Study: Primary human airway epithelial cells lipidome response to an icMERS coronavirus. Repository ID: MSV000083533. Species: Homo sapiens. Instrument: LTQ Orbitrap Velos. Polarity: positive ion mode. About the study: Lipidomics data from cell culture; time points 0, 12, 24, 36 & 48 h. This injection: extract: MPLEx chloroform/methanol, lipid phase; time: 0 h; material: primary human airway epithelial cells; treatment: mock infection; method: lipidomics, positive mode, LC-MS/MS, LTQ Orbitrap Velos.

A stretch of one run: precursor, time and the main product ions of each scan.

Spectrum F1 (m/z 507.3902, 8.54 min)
132.0621 100
489.3217 14
376.3583 8
447.2167 5
420.4998 4
456.4543 4
490.2877 2
130.1341 2

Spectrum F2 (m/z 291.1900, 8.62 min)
273.2077 100
209.1598 81
274.2031 66
231.2182 19
149.0507 15
169.1906 14
245.2244 14
218.1862 13
235.1939 11
255.2288 10
233.2121 9
247.2282 7
249.2741 7
189.1981 7
272.2560 6
179.1247 6
227.1887 6
203.1284 5
207.2149 5
195.1440 4
199.1698 4
188.0086 4

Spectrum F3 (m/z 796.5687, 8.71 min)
779.6595 100
778.0591 93
719.1470 87
698.7896 87
753.1696 77
589.7770 66
458.2139 64
766.6116 63
605.7455 60
709.4813 60
762.7029 60
570.6556 56
761.4736 54
757.3871 53
736.8065 48
322.0714 43
722.5576 43
608.5156 42
692.2152 39
318.2713 38
611.8853 37
339.2125 35

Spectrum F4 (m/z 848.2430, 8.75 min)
813.3741 100
761.6115 28
566.3353 18
564.3675 18
830.4460 16
831.3054 16
663.8530 9
812.7698 6
790.7225 5
658.0400 4
732.5255 4
605.7814 4
446.3073 3
565.5184 3
767.2175 3
221.1031 3
436.4485 3
704.0348 3
774.6500 3
382.7936 3
552.3374 3
763.3805 3

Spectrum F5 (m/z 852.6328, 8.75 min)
237.0760 100
429.1184 51
621.1600 30
193.0497 7
207.9978 5
577.1306 4
765.4682 4
149.0239 4
385.0943 2

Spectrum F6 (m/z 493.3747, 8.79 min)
118.0669 100
475.2251 16
435.3217 8
476.2823 7
376.3014 7
433.4856 5
378.2461 4
373.2249 3
437.0163 3
117.1167 3
432.6707 3
377.3984 3
458.2486 2
449.1792 2
405.3042 2

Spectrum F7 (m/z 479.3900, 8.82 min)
102.1051 100
103.1124 60
376.2803 31
461.3494 28
377.2962 27
378.3795 26
419.1988 19
462.2785 15
421.4047 14
443.2686 9
417.2719 8
460.7063 6
420.2529 6
380.2716 6
401.3960 5
444.3541 5
391.3887 5
433.4029 5
379.3776 4
309.2400 3
402.9380 3
447.2595 3

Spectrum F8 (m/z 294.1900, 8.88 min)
210.1972 100
276.2469 58
209.1350 49
211.1929 22
195.2285 20
234.1651 5
275.2378 5
277.1882 5

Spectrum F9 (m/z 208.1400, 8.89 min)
190.2317 100
180.0729 65
191.1776 23
149.0385 22
126.1236 22
133.1300 16
88.0118 11
85.1176 10
114.1329 10
164.0512 9
170.0952 8
204.1304 8
127.9323 7
166.1737 6
198.0947 6
178.2035 5
155.0283 5
171.0686 3
151.1503 3
81.0762 2

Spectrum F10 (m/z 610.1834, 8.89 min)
285.0099 100
355.0703 99
299.0621 50
149.0450 47
221.0844 47
239.0951 36
281.0512 23
400.9851 22
418.9956 19
167.0556 17
344.9767 14
415.0370 10
266.9995 7
225.0433 7
359.0293 4
268.9784 3
326.9678 2
339.0385 2
373.0808 2
91.0576 2

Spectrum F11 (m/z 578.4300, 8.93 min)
203.1662 100
143.0757 25
560.4453 20
561.4372 12
202.1083 8
518.4552 6
376.3029 4
520.2523 4
204.0631 4
377.3157 3
543.4258 3
520.9882 2
184.2095 2
542.4954 2
445.2451 2

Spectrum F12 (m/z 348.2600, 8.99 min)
292.2190 100
331.1761 86
330.2348 61
264.2111 51
306.2654 38
313.1240 21
265.1413 15
312.2126 11
227.9710 8
218.1925 7
125.0322 6
303.3437 6
288.2111 5
274.1844 5
225.2144 5
293.0593 5
291.2110 5
219.1034 5
285.2816 5
209.0639 4
277.2471 4
304.1854 4

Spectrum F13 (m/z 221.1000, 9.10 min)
203.2113 100
193.1859 16
163.1034 14
175.1233 13
161.1864 12
165.1797 10
179.2181 8
177.1539 7
99.1243 7
137.0897 7
149.1893 6
133.0663 6
143.1416 5
147.1320 5
123.1418 4
125.1302 3
153.1140 3
121.1419 3
95.0544 3
204.1527 3

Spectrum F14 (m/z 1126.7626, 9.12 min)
1095.6031 100
844.4226 73
1010.4412 65
944.6611 61
1109.5698 59
854.5842 59
1069.6331 44
427.7654 39
735.6798 35
1082.7029 29
318.2645 28
928.7437 28
872.5337 28
940.7211 27
663.2202 26
640.9664 26
1091.3759 25
601.2849 23
1078.8788 23
1104.7350 22
916.7922 19
1064.1250 16

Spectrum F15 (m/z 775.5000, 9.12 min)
399.2453 100
398.2422 62
400.2482 59
382.2062 4

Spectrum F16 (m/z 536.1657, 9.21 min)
299.0623 100
281.0517 49
149.0452 48
415.0371 43
344.9768 20
167.0558 18
359.0293 16
223.0639 10
221.0847 9
239.0953 6
341.0183 6
225.0434 3
142.1228 3
326.9655 3
160.1335 3
503.1091 3
355.0698 2
476.8703 2

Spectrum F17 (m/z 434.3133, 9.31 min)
376.3284 100
416.3288 32
434.3111 14
417.2733 13
334.8236 12
399.3993 10
350.3031 5
389.3172 5
280.2241 4
323.1089 4
383.3451 3
332.3547 3
406.4035 3
304.3062 2
249.2985 2
324.0163 2
164.0061 2

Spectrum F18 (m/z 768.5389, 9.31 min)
750.4032 100
751.5464 58
692.2606 28
556.3571 25
425.3407 25
208.0113 23
526.4808 22
485.3773 22
237.2726 21
670.7443 19
709.4445 18
725.4508 18
701.2606 17
733.6166 16
746.9290 15
694.5560 14
708.3293 14
292.1548 13
717.6541 13
241.1099 13
645.4487 13
519.4770 12

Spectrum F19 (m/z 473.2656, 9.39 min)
455.2624 100
456.2899 45
429.2303 21
413.2569 21
417.2563 20
385.2722 13
374.4239 12
415.3412 12
427.4312 12
400.3138 11
371.1653 11
325.0896 10
372.2161 9
267.1795 9
438.4529 9
349.1738 9
353.2531 8
323.3026 8
327.1988 8
428.2247 8
399.3148 8
442.9100 8

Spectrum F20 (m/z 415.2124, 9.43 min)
119.0479 100
295.1304 31
397.1778 14
277.0891 7
127.0194 6
279.1734 6
133.0198 4
247.0933 3
91.0762 3
351.2509 3
117.0421 2
398.3074 2

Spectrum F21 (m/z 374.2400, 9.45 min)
374.2375 100
357.2204 12
356.2810 10
290.1960 2
339.2482 2
314.1723 2
291.1751 1
318.1660 1
346.3225 1
332.1605 1
316.1335 1
253.1574 1
255.1769 1
345.3384 1
297.1903 1
279.2328 1
227.0839 1
284.2531 1
207.1177 1
296.1906 1

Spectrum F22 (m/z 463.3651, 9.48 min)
376.2602 100
407.1030 29
106.8913 7
180.0130 7
304.9890 6
188.0102 6
212.1396 6
104.1208 5
164.1378 5
121.9508 5
309.7175 5

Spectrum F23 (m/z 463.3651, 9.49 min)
376.3210 100
407.1377 20
446.1811 14
445.4151 6
403.1453 3
418.3126 2

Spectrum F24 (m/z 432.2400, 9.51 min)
415.2665 100
414.2367 46
320.9366 38
322.9712 24
387.2988 9
321.9772 9
344.1107 9
374.3332 9
397.4479 8
318.9413 8
369.2445 6
343.1534 6
396.2438 5
319.9422 4
386.2436 4
389.0983 4
355.3163 4
211.0024 4
400.1094 4
372.2108 4
329.2689 3
123.0587 3

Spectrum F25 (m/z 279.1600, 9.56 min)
261.1763 100
205.0430 82
221.1149 17
148.9912 13
243.2256 12
223.1567 11
219.1374 10
247.0614 7
233.2648 6
261.9887 5
151.1132 5
181.1608 5
195.1650 5
143.1055 5
251.2431 5
177.2056 4
157.1426 4
203.2106 4
167.1277 4
140.9277 3
237.2164 3
215.1619 3

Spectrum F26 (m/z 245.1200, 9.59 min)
227.2237 100
217.1805 60
189.0852 52
203.1318 50
175.1654 35
187.1517 27
123.1456 23
149.0701 21
201.0105 19
135.1088 18
199.1208 18
228.1089 14
209.1279 10
185.1617 10
171.0975 9
216.0571 6
159.0854 5
215.2145 5
163.2053 4
131.1436 4
213.2163 4
176.9869 3

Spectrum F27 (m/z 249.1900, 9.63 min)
231.1057 100
193.0708 24
127.0472 18
175.1385 13
135.0601 13
149.0621 13
132.1627 12
189.1516 7
191.1452 6
203.1683 6
179.1031 5
217.0964 5
109.1026 4
221.0634 4
207.1565 3
231.8646 3
161.1144 3
163.1095 2
151.0447 2
177.2223 2

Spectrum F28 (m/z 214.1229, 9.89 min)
158.0115 100
196.1369 95
197.1501 27
178.2249 19
179.1512 13
169.1614 7
141.0854 6
168.0975 6
154.0644 6
186.1336 5
172.1584 5
195.2492 4
142.1279 4
139.1311 4
156.1693 4
150.0960 3
66.9946 3
124.1557 2
184.2127 2
99.1376 2

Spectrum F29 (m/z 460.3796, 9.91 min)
415.2483 100
443.2824 13
442.2371 8
397.2952 6
324.1248 3
425.2950 3
414.3312 2
119.0830 2

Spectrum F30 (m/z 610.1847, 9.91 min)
355.0705 100
285.0100 92
299.0621 51
221.0845 51
149.0451 43
239.0952 37
281.0516 23
400.9853 22
418.9959 20
167.0557 16
344.9768 16
415.0370 10
225.0435 9
266.9994 8
359.0293 4
268.9788 3
326.9662 3
339.0392 3
373.0823 2

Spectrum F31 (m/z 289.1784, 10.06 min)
271.1271 100
247.1318 41
243.2447 21
229.1653 19
261.1884 18
149.0815 17
272.1258 13
233.2647 12
231.2311 9
191.0995 7
167.1392 6
205.1466 6
189.1940 5
201.2237 5
203.0959 5
123.1046 4
175.1297 4
217.2096 4
187.2385 4
135.1337 4
151.1888 4
259.2393 4

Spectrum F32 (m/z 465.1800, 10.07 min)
433.2031 100
387.2209 72
409.1764 53
377.2166 8
447.2037 7
331.1679 5
433.9284 4
448.2985 3
387.8815 3
407.3656 2

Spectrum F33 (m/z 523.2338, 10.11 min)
108.0446 100
505.1033 16
433.1544 11
297.9659 8
317.7326 7
416.0099 7
273.1888 7
449.2356 6
164.1066 6
388.7061 6
305.8177 6
128.8887 6
123.0407 6
364.0382 6
257.9245 5
457.7372 5

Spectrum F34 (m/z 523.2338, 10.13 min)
505.2026 100
465.2261 53
463.1451 23
506.2636 17
421.1734 14
487.4018 9
461.3264 6
449.3660 5
418.3714 5
435.4321 5
447.3835 5
401.3245 4
491.4212 4
323.3094 4
446.7560 4
493.2754 4
419.4990 4
347.2191 4
325.2610 4
383.1779 3
390.2695 3
514.9028 3

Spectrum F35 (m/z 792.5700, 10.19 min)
607.5936 100
605.5946 17
606.7357 16
608.1965 4
774.5427 4
662.2274 2

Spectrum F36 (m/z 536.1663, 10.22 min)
299.0621 100
281.0515 47
149.0451 46
415.0369 44
344.9768 20
167.0556 18
359.0291 17
223.0637 10
221.0846 10
341.0180 7
239.0950 6
326.9655 3
225.0434 3
503.1088 3
476.8700 3
355.0703 2

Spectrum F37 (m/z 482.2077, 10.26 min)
465.2385 100
464.3676 36
465.9351 6
463.3979 6
422.3490 4
423.1808 4
447.2480 4
424.2876 3
419.4636 3
436.2350 3
425.1890 3
446.2048 3
475.5119 2
473.8987 2
383.2733 2
406.0363 2
450.3681 2
437.3820 2
195.0842 2
394.1764 2

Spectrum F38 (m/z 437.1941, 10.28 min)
419.2753 100
377.1674 48
392.3310 40
420.3636 38
378.4596 22
210.2258 16
379.3801 13
401.3561 12
349.3581 10
322.9863 9
310.2476 9
428.3686 8
183.2083 8
393.2766 8
227.2508 6
359.2780 6
409.2280 5
336.3463 5
333.1593 5
375.2786 5
373.2031 5
315.1962 4

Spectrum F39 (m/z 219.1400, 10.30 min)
201.2164 100
149.1702 44
177.1603 38
191.0727 38
135.0673 35
91.1068 35
163.1320 19
161.0485 17
178.0273 15
173.1110 14
159.1650 13
97.1328 11
141.1287 9
175.2015 7
109.1299 7
123.1578 7
202.2181 7
99.0787 6
147.1715 6
198.8761 5
161.9112 4
135.8478 4

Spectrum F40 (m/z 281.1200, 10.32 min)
263.2103 100
161.0435 65
223.0755 37
105.0541 30
239.1043 28
245.1815 20
135.0774 15
264.1011 13
221.1777 11
235.2443 9
145.1855 8
146.1909 7
205.1325 6
207.0694 5
149.0818 5
159.1353 4
123.0838 4
151.0427 4
253.1237 4
147.0090 4
175.1986 3
165.1133 3

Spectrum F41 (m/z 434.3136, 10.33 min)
376.2589 100
352.1482 77
416.2899 56
378.0944 53
381.3157 53
350.2458 41
398.3120 40
97.0652 28
350.1349 28
117.0102 25
377.0888 20
398.3532 19
322.0340 16
178.1304 15
98.9848 15
415.1506 12
158.8240 12

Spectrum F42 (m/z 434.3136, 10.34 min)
416.3844 100
398.3766 44
381.3507 26
376.3134 15
378.1411 14
380.3649 10
417.3976 9
377.2552 7
363.4030 6
399.4098 6
321.0958 4
322.1263 4
323.0488 3

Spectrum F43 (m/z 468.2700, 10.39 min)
436.2519 100
450.3707 85
410.2371 68
451.2470 66
390.2636 47
408.1779 37
412.1921 21
459.4445 19
434.1903 18
435.1331 16
432.2641 15
433.1169 14
411.2542 14
422.2795 13
409.2320 12
424.2996 12
449.4448 10
381.1091 10
388.2470 9
394.2626 9
437.4479 9
337.1319 8

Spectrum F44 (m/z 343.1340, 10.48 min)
223.0754 100
105.0392 46
240.2543 40
221.0942 22
325.1781 17
223.7409 5
315.1832 3
249.1822 2
326.2466 2

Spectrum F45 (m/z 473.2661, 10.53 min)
456.1852 100
455.1646 88
413.3578 30
415.0719 28
417.2454 19
357.3517 18
443.0812 14
416.0872 12
437.2887 12
409.0622 11
399.3105 11
371.3247 11
343.2486 10
441.3104 9
385.2973 9
281.1737 9
283.1200 8
430.3956 8
255.2268 8
307.3563 8
267.2325 8
428.3950 8

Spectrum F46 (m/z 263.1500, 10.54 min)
245.1583 100
217.0761 98
132.0795 91
141.0405 90
207.0581 40
105.0202 24
163.1254 13
149.0141 12
235.1819 12
189.1344 11
205.1621 10
175.1410 10
221.1288 10
244.2573 7
193.1629 7
227.2166 7
191.1685 6
203.1122 6
135.0686 6
167.1181 5
151.1400 4
123.1458 4

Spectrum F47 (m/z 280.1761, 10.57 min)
145.0240 100
263.2815 58
89.0221 36
207.0803 19
150.9515 19
206.0854 9
261.2839 3

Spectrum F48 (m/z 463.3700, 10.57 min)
407.1027 100
351.0396 18
376.2601 17
275.0083 13
463.3643 8

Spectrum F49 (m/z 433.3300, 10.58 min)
415.3365 100
397.3122 66
377.0904 27
379.3038 14
321.0449 11
388.2166 9
416.2867 6
323.0643 5
378.0233 2

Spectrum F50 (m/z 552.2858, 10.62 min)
465.2320 100
534.4117 51
535.2139 44
492.4643 22
517.3568 14
494.5184 11
507.3210 9
438.1248 8
409.4895 8
493.3736 8
367.4276 7
533.4652 7
269.1872 7
464.4557 7
327.3777 7
491.6951 7
445.0561 6
221.1064 6
123.1421 6
541.4254 5
351.1607 5
450.1572 5

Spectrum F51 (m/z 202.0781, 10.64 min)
184.1732 100
185.0763 47
142.0930 29
141.1642 23
160.9944 22
160.0721 9
159.1200 8
143.0091 6
168.0801 4
115.0996 3
105.0918 3
145.9916 3
144.0508 3
166.1795 3
173.1854 3
96.0531 2
114.1072 2
101.9705 2

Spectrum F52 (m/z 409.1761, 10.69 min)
377.1104 100
331.1524 69
391.2607 51
392.2621 21
349.1941 13
390.4333 10
373.2676 6
363.2644 6
353.0940 5
351.1649 5
378.0589 4
374.2995 4
306.2318 4
321.2401 3
308.3564 3
140.1459 3
289.1965 3
307.2234 2
277.1546 2
375.2775 2
332.1464 2
319.3007 2

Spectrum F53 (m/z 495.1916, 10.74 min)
439.1287 100
495.1915 84
369.1832 82
313.1206 46
181.0262 27
195.0420 18
283.1100 17
179.0471 9
127.0158 9
209.0575 7
383.0662 6
227.0472 5
339.1722 3
175.0160 3
257.0582 3
165.0314 2

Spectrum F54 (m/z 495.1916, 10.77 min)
439.1348 100
369.1922 17
477.3297 5
440.1490 3
435.2998 2
437.3826 2

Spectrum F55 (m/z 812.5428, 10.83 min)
725.5951 100
605.6617 88
207.9867 75
627.6045 57
714.6622 38
454.3668 8
645.6975 7
528.4508 4
794.5178 3
208.7938 3
724.6305 3
530.3154 2
777.5208 2

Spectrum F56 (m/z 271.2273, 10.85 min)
253.1871 100
235.1935 27
229.0424 20
215.1456 19
211.1725 18
243.1808 17
225.2098 15
254.2059 14
227.1650 13
183.1210 10
197.1693 10
213.1409 8
153.1423 7
161.1132 7
201.1719 6
236.1236 5
217.2396 4
137.1839 4
199.1645 4
141.1148 4
216.2128 3
135.1467 3

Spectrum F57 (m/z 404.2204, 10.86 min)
376.2600 100
292.2023 18
302.1869 13
320.1963 5
105.0339 5
251.1625 3

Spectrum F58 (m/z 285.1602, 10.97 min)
211.0869 100
183.0921 55
285.1625 50
241.0686 33
253.1342 28
210.0794 7
173.0059 7
129.0161 6
185.0785 4
239.1442 3
229.0688 3
267.0832 2

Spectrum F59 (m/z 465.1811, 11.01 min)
433.2036 100
387.2109 66
409.1607 24
331.2361 4
377.2035 3
392.3217 2

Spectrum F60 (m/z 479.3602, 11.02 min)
392.2546 100
102.1280 66
308.1978 63
374.2447 35
103.1310 29
419.8538 11
322.9154 7
106.8929 5
224.1260 5
116.0613 4

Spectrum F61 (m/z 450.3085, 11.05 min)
308.1972 100
374.2452 43
392.2575 18
377.2625 9
427.6840 5
108.9085 4
374.0327 4
368.3257 4
316.6786 4

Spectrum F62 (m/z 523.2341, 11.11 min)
465.2152 100
421.3238 27
505.2789 16
463.2212 6
132.1286 5
393.2509 4
436.0850 2
319.2010 2

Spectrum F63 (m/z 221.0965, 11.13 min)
203.2199 100
165.0853 55
193.1796 27
143.1053 23
163.1120 14
179.0685 13
149.1550 12
117.1568 12
151.1237 12
129.1412 8
123.1182 8
111.0939 7
162.0349 6
133.0638 6
161.1050 5
176.0605 4
204.2262 4
91.0785 4
107.1339 3
